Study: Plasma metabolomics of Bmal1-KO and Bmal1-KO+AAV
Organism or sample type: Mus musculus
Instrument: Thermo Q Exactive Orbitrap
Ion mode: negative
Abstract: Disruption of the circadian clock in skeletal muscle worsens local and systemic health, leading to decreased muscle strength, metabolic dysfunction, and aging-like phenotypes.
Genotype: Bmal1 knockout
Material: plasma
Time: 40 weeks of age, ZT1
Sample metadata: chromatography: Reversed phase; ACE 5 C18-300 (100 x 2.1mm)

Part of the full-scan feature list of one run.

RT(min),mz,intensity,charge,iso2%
0.05,116.928,4.2e7,-,-
0.05,117.928,4.8e6,-,-
0.05,115.921,3.2e6,-,-
0.05,114.934,2.2e6,-,-
0.05,118.927,1.2e6,-,-
0.06,802.560,1.0e6,1,15
0.06,134.865,1.7e6,-,-
0.06,132.868,1.7e6,-,-
0.07,146.938,1.6e7,1,1
0.07,190.928,1.4e7,1,-
0.07,308.863,3.4e6,1,9
0.07,336.858,2.1e6,1,10
0.07,102.948,2.1e6,1,2
0.07,144.943,9.8e5,1,-
0.08,178.978,1.1e6,-,-
0.11,161.045,9.6e5,-,-
0.15,88.988,3.6e6,1,1
0.41,89.024,1.8e6,1,-
0.62,91.003,3.0e6,-,-
0.62,146.961,1.4e6,1,-
0.63,114.988,1.5e6,1,15
0.63,158.978,2.2e7,1,14
0.63,174.956,1.9e7,-,-
0.63,288.936,8.8e6,1,14
0.63,272.959,7.5e6,1,28
0.63,304.913,3.1e6,1,-
0.63,130.984,3.0e6,1,13
0.63,402.916,2.4e6,1,34
0.63,418.894,1.7e6,1,17
0.64,356.923,1.7e6,1,14
0.65,242.943,4.6e6,1,1
0.65,424.911,1.3e6,1,15
0.65,408.933,9.9e5,1,29
0.65,226.966,8.7e6,1,14
0.65,310.930,2.5e6,1,2
0.65,362.940,6.6e6,1,15
0.65,294.953,5.3e6,1,15
0.65,378.917,2.8e6,1,-
0.65,430.928,1.7e6,1,18
0.65,446.905,1.6e6,1,6
0.65,514.892,1.4e6,1,7
0.65,498.915,1.1e6,1,15
0.65,200.965,9.6e5,-,-
0.65,566.902,9.3e5,1,18
0.66,582.879,1.2e6,1,11
0.67,808.833,1.6e6,1,10
0.67,724.872,1.3e6,1,-
0.68,520.909,6.0e6,1,4
0.68,536.883,5.4e6,1,10
0.68,604.871,4.3e6,1,11
0.68,588.897,4.2e6,1,5
0.68,672.858,2.6e6,1,13
0.68,740.846,2.1e6,1,11
0.68,656.884,2.1e6,-,-
0.68,688.832,1.5e6,1,19
0.68,756.820,1.3e6,1,17
0.68,876.821,9.4e5,1,11
0.68,248.960,4.0e7,1,2
0.68,316.947,2.6e7,1,2
0.68,384.935,1.3e7,1,3
0.68,452.922,9.5e6,1,-
0.68,332.921,6.8e6,1,8
0.68,468.896,6.7e6,1,9
0.68,400.909,5.5e6,1,9
0.68,264.934,5.4e6,1,7
0.68,552.857,2.0e6,1,17
0.68,484.870,1.9e6,1,17
0.68,620.845,1.9e6,1,19
0.68,824.807,1.1e6,1,14
0.68,416.883,1.1e6,1,18
0.68,348.895,9.6e5,1,18
0.68,112.985,9.7e7,1,-
0.68,180.973,2.3e7,1,1
0.68,128.959,3.3e6,1,6
0.68,196.947,1.2e6,-,-
0.69,594.843,1.1e6,-,-
0.69,96.960,1.0e6,-,-
0.69,306.919,8.8e6,1,32
0.69,374.906,3.8e6,-,-
0.69,442.893,2.5e6,-,-
0.69,322.892,2.5e6,-,-
0.69,390.880,1.7e6,-,-
0.69,458.867,1.7e6,-,-
0.69,510.881,1.6e6,-,-
0.69,526.854,1.4e6,-,-
0.69,376.903,1.2e6,-,-
0.69,578.868,1.0e6,-,-
0.69,324.890,9.9e5,-,-
0.69,238.931,1.2e7,1,30
0.69,170.944,6.1e6,-,-
0.69,364.877,2.1e6,-,-
0.69,172.941,1.9e6,-,-
0.69,254.905,1.8e6,-,-
0.69,366.874,1.3e6,-,-
0.69,432.864,1.2e6,-,-
0.69,380.851,1.0e6,-,-
0.69,448.838,9.5e5,-,-
0.70,228.903,7.1e6,1,66
0.70,296.890,6.7e6,1,68
0.70,312.864,1.9e6,-,-
0.70,314.861,1.5e6,-,-
0.70,354.849,1.4e6,-,-
0.70,356.846,1.3e6,-,-
0.70,102.956,3.5e7,1,36
0.70,286.861,6.3e6,-,-
0.70,288.858,5.9e6,1,35
0.70,244.876,1.5e6,-,-
0.70,246.874,1.1e6,-,-
0.70,370.822,9.5e5,-,-
0.70,302.835,2.5e6,-,-
0.70,304.832,2.5e6,-,-
0.70,346.817,1.3e6,-,-
0.70,344.820,1.1e6,-,-
0.71,278.829,8.6e6,1,48
0.71,276.832,7.0e6,-,-
0.71,218.874,5.7e6,-,-
0.71,220.871,5.5e6,-,-
0.71,160.915,4.0e6,-,-
0.71,162.912,2.6e6,-,-
0.71,222.868,1.8e6,-,-
0.71,362.791,1.1e6,-,-
0.71,338.785,9.2e5,-,-
0.71,336.788,1.4e6,-,-
0.71,470.676,1.1e6,-,-
0.71,270.798,8.6e6,-,-
0.71,352.762,1.7e6,-,-
0.71,468.679,1.1e6,-,-
0.71,410.721,1.0e6,-,-
0.72,210.842,8.1e6,-,-
0.72,208.845,6.3e6,-,-
0.72,354.759,1.2e6,-,-
0.72,92.928,8.6e7,-,-
0.72,94.925,5.6e7,-,-
0.72,268.801,1.3e7,-,-
0.72,150.886,1.3e7,-,-
0.72,152.883,1.2e7,-,-
0.72,96.922,9.0e6,-,-
0.72,266.804,8.2e6,-,-
0.72,282.777,7.1e6,-,-
0.72,154.881,3.9e6,-,-
0.72,212.839,3.9e6,-,-
0.72,288.769,2.8e6,-,-
0.72,272.795,2.6e6,-,-
0.72,592.538,1.1e6,-,-
0.72,484.653,1.1e6,-,-
0.72,474.624,9.3e5,-,-
0.72,610.510,9.2e5,-,-
0.72,108.902,2.0e7,-,-
0.72,284.774,1.2e7,-,-
0.72,286.772,7.8e6,-,-
0.72,226.816,5.3e6,-,-
0.72,300.749,4.7e6,-,-
0.72,224.819,3.9e6,-,-
0.72,302.746,3.2e6,-,-
0.72,112.896,3.1e6,-,-
0.72,298.751,2.8e6,-,-
0.72,358.707,1.5e6,-,-
0.72,304.743,1.2e6,-,-
0.72,486.650,1.1e6,-,-
0.72,594.536,1.0e6,-,-
0.72,350.765,9.8e5,-,-
0.73,110.899,1.6e7,-,-
0.73,294.803,6.0e6,-,-
0.73,296.800,3.0e6,-,-
0.73,228.813,2.7e6,-,-
0.73,242.790,1.5e6,-,-
0.73,368.736,1.1e6,-,-
0.73,292.806,4.6e6,-,-
0.73,312.775,1.5e6,-,-
0.73,240.793,1.1e6,-,-
0.73,238.842,9.8e5,-,-
0.73,244.787,9.4e5,-,-
0.73,316.723,9.3e5,-,-
0.73,236.845,2.8e6,-,-
0.73,234.848,2.5e6,-,-
0.73,310.777,2.5e6,-,-
0.73,308.780,1.8e6,-,-
0.73,222.049,1.7e6,-,-
0.73,191.995,1.7e6,-,-
0.74,118.931,3.9e6,-,-
0.74,320.806,1.0e6,-,-
0.74,120.928,1.4e6,-,-
0.74,128.960,9.8e5,-,-
0.74,179.056,7.1e7,1,1
0.74,225.061,2.3e7,1,2
0.74,89.024,1.9e7,1,-
0.74,161.045,1.2e7,1,-
0.74,119.035,1.1e7,1,-
0.74,113.024,1.0e7,1,-
0.74,101.024,9.0e6,1,-
0.74,143.035,8.0e6,-,-
0.74,71.013,4.3e6,-,-
0.74,131.035,2.9e6,-,-
0.74,149.045,2.3e6,-,-
0.74,87.008,1.8e6,-,-
0.74,88.040,1.1e6,-,-
0.75,154.062,1.8e7,1,-
0.75,118.051,8.8e6,-,-
0.75,298.114,2.5e6,-,-
0.75,325.124,1.8e6,-,-
